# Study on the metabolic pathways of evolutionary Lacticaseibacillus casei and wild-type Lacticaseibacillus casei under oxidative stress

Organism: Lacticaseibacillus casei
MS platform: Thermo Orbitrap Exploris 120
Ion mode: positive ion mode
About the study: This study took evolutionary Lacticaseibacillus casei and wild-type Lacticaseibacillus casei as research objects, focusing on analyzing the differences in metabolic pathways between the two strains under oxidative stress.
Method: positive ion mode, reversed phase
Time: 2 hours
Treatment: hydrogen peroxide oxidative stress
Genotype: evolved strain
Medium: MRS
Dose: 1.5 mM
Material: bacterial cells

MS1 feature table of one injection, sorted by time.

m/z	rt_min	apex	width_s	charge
76.0393	0.01	2.9e6	2	-
89.0083	0.02	1.5e7	1	-
112.0178	0.02	1.4e7	2	-
99.0137	0.02	1.3e7	1	-
180.9897	0.02	1.3e7	1	1
110.5218	0.02	1.2e7	1	-
97.5143	0.02	1.2e7	1	1
139.9632	0.02	1.1e7	1	1
90.0069	0.02	9.4e6	1	-
100.5098	0.02	9.4e6	1	-
87.0040	0.02	8.7e6	1	-
109.0223	0.02	8.3e6	1	1
138.4799	0.02	8.3e6	1	-
186.9808	0.02	7.1e6	2	1
285.8933	0.02	5.5e6	1	-
126.9719	0.02	5.2e6	1	-
118.5276	0.02	5.2e6	2	-
90.0052	0.02	5.1e6	1	-
142.9589	0.02	4.8e6	1	1
98.0135	0.02	4.5e6	1	-
305.8993	0.02	4.4e6	1	-
140.9616	0.02	4.3e6	1	-
181.9882	0.02	4.3e6	1	-
195.9933	0.02	4.2e6	2	-
97.9687	0.02	4.2e6	2	-
144.9821	0.02	4.0e6	2	-
149.9879	0.02	3.9e6	1	-
111.9682	0.02	3.7e6	1	-
246.8620	0.02	3.5e6	1	-
109.5215	0.02	3.0e6	2	-
131.9740	0.02	3.0e6	1	-
167.9984	0.02	2.9e6	1	-
111.5218	0.02	2.9e6	2	-
139.9878	0.02	2.5e6	1	-
304.8915	0.02	2.5e6	2	-
286.8914	0.02	2.5e6	1	-
91.0085	0.02	2.4e6	2	-
140.9956	0.02	2.4e6	1	-
96.0108	0.02	2.4e6	1	-
318.8864	0.02	2.4e6	2	-
113.0166	0.02	2.3e6	2	-
138.9798	0.02	2.3e6	2	-
91.0058	0.02	2.3e6	1	-
223.9882	0.02	2.1e6	3	-
99.0122	0.02	2.1e6	2	-
210.4674	0.02	2.0e6	1	2
146.9803	0.02	2.0e6	2	-
92.5033	0.02	1.9e6	2	-
185.9833	0.02	1.9e6	1	-
100.0138	0.03	2.0e6	1	-
276.8965	0.03	2.0e6	2	-
88.0757	0.04	4.5e6	1	-
282.9103	0.04	1.9e6	21	1
77.9987	0.04	1.1e7	2	-
91.5048	0.04	5.3e6	1	-
76.0393	0.04	3.0e6	2	-
76.0393	0.07	2.6e6	2	-
89.0090	0.10	1.9e6	2	-
113.9636	0.11	7.7e6	3	-
88.5091	0.11	5.9e6	3	-
77.9987	0.11	5.0e6	2	-
97.5143	0.11	2.0e6	3	-
88.5091	0.14	5.6e6	2	-
77.9987	0.14	4.6e6	6	-
113.9636	0.14	7.5e6	2	-
118.0862	0.14	6.8e6	3	-
88.0757	0.15	4.6e6	7	-
113.9636	0.18	6.7e6	3	-
88.5091	0.18	5.3e6	2	-
111.0202	0.21	9.1e6	1	-
88.0757	0.21	4.6e6	23	-
88.5091	0.23	5.3e6	8	-
76.0393	0.23	2.2e6	5	-
99.5122	0.25	6.7e6	8	-
113.9637	0.25	6.2e6	6	-
100.5099	0.25	2.7e6	3	-
76.0394	0.27	2.2e6	11	-
77.9988	0.31	4.0e6	4	-
100.5099	0.31	2.6e6	8	-
111.0202	0.32	8.9e6	11	-
113.9637	0.32	5.7e6	1	-
88.5091	0.34	4.5e6	8	-
852.2983	0.38	3.6e6	3	1
111.0202	0.44	6.7e6	3	-
100.5099	0.45	2.2e6	4	-
118.0863	0.46	7.0e6	3	-
111.0202	0.46	7.7e6	3	-
113.9637	0.46	5.4e6	3	-
88.5091	0.46	4.4e6	3	-
102.1151	0.47	2.0e6	1	-
81.5204	0.48	9.1e6	1	-
102.1152	0.48	3.1e6	3	-
174.1363	0.48	3.0e6	3	2
93.6019	0.48	2.9e6	3	-
85.0887	0.48	2.1e6	4	-
141.9586	0.49	1.3e7	7	-
110.0085	0.49	5.2e6	1	-
202.6288	0.49	5.0e6	3	2
82.0138	0.50	1.4e7	1	-
203.2230	0.50	1.3e7	5	1
98.0135	0.50	9.8e6	1	-
71.0291	0.50	6.5e6	1	-
79.0179	0.50	5.1e6	1	-
91.0274	0.50	3.5e6	1	-
102.5354	0.50	3.0e6	1	-
365.2758	0.50	2.5e6	3	1
308.2180	0.50	2.4e6	3	-
97.9913	0.50	7.1e6	1	-
146.1652	0.50	4.8e6	2	-
266.6580	0.50	3.7e6	3	2
255.9381	0.50	2.8e6	2	-
109.5215	0.51	6.7e6	1	-
83.5170	0.51	6.5e6	1	-
86.0964	0.51	6.5e6	1	-
272.9417	0.51	3.5e6	3	-
244.9468	0.51	2.4e6	3	-
271.9162	0.51	2.1e6	3	-
112.0062	0.51	7.6e6	1	-
75.0323	0.51	5.2e6	2	-
246.1323	0.51	3.2e6	4	2
138.1075	0.51	2.2e6	4	-
91.5423	0.51	1.9e6	3	-
71.0292	0.52	1.4e7	3	-
97.9913	0.52	9.6e6	1	-
84.0376	0.52	4.1e6	3	-
213.6140	0.52	2.7e6	4	-
94.5469	0.52	1.1e7	3	-
266.0166	0.52	9.3e6	3	-
267.0128	0.52	7.7e6	3	1
243.0004	0.52	6.7e6	3	-
102.5527	0.52	6.4e6	3	-
272.9525	0.52	5.6e6	2	1
100.0244	0.52	5.4e6	3	1
225.9865	0.52	5.2e6	3	-
124.0412	0.52	3.9e6	3	-
142.5895	0.52	3.3e6	4	-
110.5415	0.52	3.2e6	3	-
185.1033	0.52	2.7e6	4	2
95.5455	0.52	2.5e6	3	-
229.8931	0.52	2.2e6	2	-
353.9469	0.52	2.1e6	2	1
117.9975	0.52	2.0e6	2	-
256.9396	0.52	2.0e6	2	-
89.5450	0.52	1.9e6	3	-
86.0965	0.53	1.2e7	2	1
270.9196	0.53	9.9e6	2	-
254.9420	0.53	8.8e6	3	-
257.9771	0.53	8.6e6	3	1
295.9686	0.53	8.1e6	3	1
83.5170	0.53	8.1e6	2	-
103.1230	0.53	8.0e6	3	-
111.0095	0.53	7.7e6	3	-
91.0275	0.53	7.7e6	3	-
243.9970	0.53	7.7e6	3	1
143.9968	0.53	7.3e6	3	-
280.9932	0.53	7.3e6	3	1
255.9448	0.53	6.6e6	2	-
102.5355	0.53	5.3e6	3	-
198.9400	0.53	5.0e6	2	-
216.9506	0.53	4.8e6	2	-
224.9898	0.53	4.6e6	3	-
77.5003	0.53	4.2e6	3	-
149.9528	0.53	3.8e6	3	-
216.6318	0.53	3.6e6	4	-
129.0201	0.53	3.5e6	3	-
190.9793	0.53	3.5e6	4	-
89.5098	0.53	3.4e6	4	-
92.5223	0.53	3.2e6	3	-
70.5143	0.53	3.0e6	3	-
169.0458	0.53	2.9e6	3	-
124.0862	0.53	2.7e6	3	-
72.0279	0.53	2.7e6	3	-
158.9723	0.53	2.5e6	3	-
195.6209	0.53	2.5e6	4	-
263.9333	0.53	2.4e6	2	-
209.6240	0.53	2.2e6	4	-
71.5294	0.53	2.2e6	3	-
259.6272	0.53	2.0e6	3	-
84.0808	0.53	1.4e7	1	1
109.5216	0.53	9.4e6	2	-
112.9668	0.53	6.0e6	3	-
82.0191	0.53	5.4e6	3	-
261.1557	0.53	5.2e6	3	1
214.9176	0.53	4.5e6	3	-
275.1714	0.53	4.2e6	2	1
181.5997	0.53	3.2e6	2	2
133.5842	0.53	3.0e6	3	-
192.9763	0.53	2.5e6	3	-
168.0999	0.53	2.3e6	2	-
139.0179	0.53	2.0e6	3	-
288.9301	0.53	1.9e6	2	-
234.1449	0.54	8.3e6	2	1
248.1605	0.54	6.5e6	2	1
99.5311	0.54	3.8e6	3	-
124.5839	0.54	3.7e6	2	-
175.0896	0.54	3.4e6	2	-
145.0972	0.54	3.4e6	1	-
131.0815	0.54	3.2e6	2	-
115.5786	0.54	3.2e6	2	-
153.0946	0.54	2.4e6	2	-
138.5814	0.54	2.2e6	2	-
291.1664	0.54	2.1e6	2	-
181.6053	0.54	2.0e6	2	-
278.1348	0.54	1.9e6	3	-
218.1499	0.54	1.5e7	2	1
116.0706	0.54	1.2e7	1	-
265.1758	0.54	1.1e7	2	1
213.0982	0.54	1.0e7	2	-
146.0813	0.54	9.3e6	1	-
121.0684	0.54	9.0e6	2	-
102.5708	0.54	7.8e6	2	-
114.0606	0.54	7.3e6	2	-
109.5786	0.54	7.1e6	2	-
276.1554	0.54	5.6e6	2	-
116.5739	0.54	5.3e6	2	-
129.1023	0.54	5.0e6	2	-
107.0527	0.54	4.9e6	2	-
117.5760	0.54	4.3e6	2	-
129.5761	0.54	4.1e6	2	-
115.0865	0.54	4.1e6	1	-
138.0894	0.54	3.6e6	2	-
212.1030	0.54	3.5e6	2	-
262.1400	0.54	3.5e6	2	-
243.1088	0.54	3.2e6	2	-
168.0817	0.54	3.1e6	2	-
262.1508	0.54	2.9e6	2	-
122.5865	0.54	2.8e6	2	-
148.1102	0.54	2.5e6	2	-
189.5973	0.54	2.3e6	2	-
251.1603	0.54	2.0e6	3	-
138.0662	0.54	1.9e6	3	-
295.1500	0.55	1.5e7	2	1
215.0877	0.55	9.3e6	2	-
231.0653	0.55	7.6e6	1	-
227.1138	0.55	4.9e6	2	1
325.1606	0.55	3.8e6	2	-
246.1561	0.55	3.8e6	2	-
241.1295	0.55	3.1e6	3	-
137.0759	0.55	2.5e6	2	-
333.1771	0.55	2.2e6	2	-
246.0407	0.55	2.1e6	2	-
201.0723	0.55	2.0e6	1	-
289.1620	0.55	2.0e6	2	-
112.0869	0.55	1.9e6	3	-
115.0866	0.55	4.4e6	1	-
122.0577	0.55	2.1e6	3	-
315.1879	0.55	2.0e6	1	-
318.1295	0.55	1.9e6	2	-
175.1268	0.56	2.0e6	4	-
331.1477	0.56	8.0e6	2	1
175.1110	0.56	2.1e6	4	-
169.0948	0.57	1.5e7	2	1
178.0587	0.57	7.1e6	3	1
353.1297	0.57	3.4e6	2	-
359.1647	0.57	3.0e6	2	-
427.1518	0.57	2.7e6	1	-
185.0687	0.57	2.5e6	2	-
365.1884	0.57	2.5e6	2	-
185.0895	0.57	2.0e6	2	-
387.1706	0.57	1.9e6	2	-
327.0517	0.57	1.1e7	2	1
259.0641	0.57	8.0e6	2	1
463.0265	0.57	3.2e6	2	-
177.0610	0.57	2.9e6	2	-
455.1580	0.57	2.6e6	2	-
347.1219	0.57	2.5e6	2	1
193.0350	0.57	2.2e6	2	-
343.0256	0.58	1.1e7	2	1
275.0381	0.58	7.0e6	2	-
411.0131	0.58	4.8e6	2	1
395.0391	0.58	4.6e6	2	1
479.0006	0.58	4.0e6	2	-
223.0246	0.58	3.7e6	2	-
546.9880	0.58	3.3e6	2	-
531.0142	0.58	2.6e6	2	-
614.9754	0.58	2.2e6	2	-
682.9625	0.58	2.1e6	1	-
158.9642	0.58	1.3e7	2	-
189.1598	0.58	8.2e6	3	1
188.1758	0.58	6.4e6	4	1
200.0407	0.58	5.7e6	2	-
216.0146	0.58	5.0e6	2	-
358.9995	0.58	4.8e6	2	-
294.9391	0.58	4.0e6	2	-
498.9015	0.58	3.8e6	2	-
423.0453	0.58	3.5e6	2	-
494.9745	0.58	3.3e6	2	-
426.9869	0.58	3.2e6	2	-
562.9619	0.58	2.9e6	2	-
194.0327	0.58	2.4e6	3	-
559.0205	0.58	2.2e6	2	-
630.9491	0.58	2.0e6	2	-
291.0120	0.58	2.0e6	2	-
718.8380	0.58	2.0e6	2	-
566.8890	0.58	2.0e6	2	-
394.8744	0.59	1.5e7	2	1
462.8619	0.59	1.4e7	2	1
446.8879	0.59	1.2e7	2	1
310.9130	0.59	1.2e7	2	-
326.8870	0.59	1.2e7	2	-
274.8733	0.59	1.2e7	2	-
202.0686	0.59	9.5e6	4	1
371.0318	0.59	9.1e6	2	1
478.8359	0.59	8.9e6	2	1
530.8494	0.59	8.9e6	2	1
190.9120	0.59	8.5e6	2	-
106.9506	0.59	8.3e6	2	-
410.8484	0.59	8.2e6	2	-
287.0704	0.59	7.7e6	2	1
362.9266	0.59	7.5e6	2	-
514.8754	0.59	7.4e6	1	-
355.0579	0.59	6.7e6	3	1
303.0444	0.59	6.6e6	2	-
598.8371	0.59	6.3e6	2	-
430.9139	0.59	6.1e6	2	-
546.8234	0.59	6.0e6	2	-
179.0904	0.59	5.6e6	3	-
342.8609	0.59	5.5e6	2	-
614.8109	0.59	5.4e6	2	-
387.0057	0.59	5.2e6	2	-
582.8631	0.59	5.2e6	1	-
507.0068	0.59	4.9e6	2	-
682.7985	0.59	4.7e6	1	-
666.8245	0.59	4.7e6	1	-
439.0192	0.59	4.3e6	2	1
590.9682	0.59	4.0e6	2	-
522.9809	0.59	4.0e6	2	-
574.9943	0.59	3.8e6	2	1
124.9227	0.59	3.6e6	2	-
494.8098	0.59	3.6e6	1	-
750.7862	0.59	3.5e6	1	-
734.8123	0.59	3.4e6	1	-
650.8510	0.59	3.3e6	1	-
491.0329	0.59	3.2e6	2	-
454.9932	0.59	2.9e6	2	-
658.9559	0.59	2.9e6	2	-
698.7722	0.59	2.7e6	1	-
630.7848	0.59	2.7e6	2	-
642.9819	0.59	2.7e6	2	-
319.0184	0.59	2.6e6	2	-
276.8714	0.59	2.5e6	2	-
606.9420	0.59	2.4e6	2	-
766.7604	0.59	2.0e6	2	-
412.8464	0.59	2.0e6	2	-
726.9429	0.59	2.0e6	2	-
328.8847	0.59	1.9e6	2	-
818.7728	0.59	1.9e6	1	-
218.0426	0.59	7.2e6	3	-
251.0308	0.59	5.5e6	2	-
349.2308	0.59	4.4e6	3	1
371.2128	0.59	3.0e6	3	-
562.7973	0.59	2.8e6	1	-
426.8223	0.59	2.4e6	1	-
316.8790	0.59	4.8e6	1	-
332.8530	0.59	4.4e6	1	-
400.8404	0.59	2.6e6	1	-
232.9174	0.59	2.4e6	1	-
468.8279	0.59	2.3e6	1	-
452.8540	0.59	2.1e6	1	-
359.1535	0.59	2.1e6	3	-
196.0482	0.59	2.1e6	3	-
484.8022	0.59	2.0e6	1	-
348.8270	0.59	2.0e6	1	-
416.8143	0.59	1.9e6	1	-
536.8157	0.59	1.9e6	1	-
180.9040	0.60	1.4e7	1	-
196.8779	0.60	1.2e7	1	-
265.1118	0.60	6.0e6	2	-
248.8914	0.60	5.2e6	1	-
264.8653	0.60	4.3e6	1	-
165.9877	0.60	3.6e6	1	-
301.9628	0.60	3.4e6	1	-
164.9301	0.60	3.2e6	1	-
271.9521	0.60	3.1e6	1	-
357.2498	0.60	3.0e6	1	-
212.8518	0.60	2.9e6	1	-
181.9616	0.60	2.3e6	1	-
317.9367	0.60	2.0e6	1	-
255.9780	0.60	1.9e6	1	-
142.9481	0.60	8.1e6	2	-
432.2215	0.60	5.4e6	1	-
192.9986	0.60	5.4e6	1	-
177.0246	0.60	5.2e6	1	-
150.0138	0.60	3.0e6	1	-
317.0599	0.60	2.8e6	2	-
295.0778	0.60	2.7e6	1	-
208.9726	0.60	2.1e6	1	-
219.0265	0.61	1.1e7	1	-
158.9220	0.61	8.3e6	1	-
278.8808	0.61	7.5e6	1	-
262.9069	0.61	6.0e6	1	-
171.0167	0.61	5.9e6	1	-
176.1162	0.61	5.3e6	5	-
246.1812	0.61	4.9e6	2	-
192.0242	0.61	4.9e6	1	-
174.8961	0.61	4.0e6	2	-
158.0924	0.61	3.9e6	4	-
193.9826	0.61	3.8e6	1	-
294.8547	0.61	3.7e6	1	-
303.1776	0.61	3.4e6	1	-
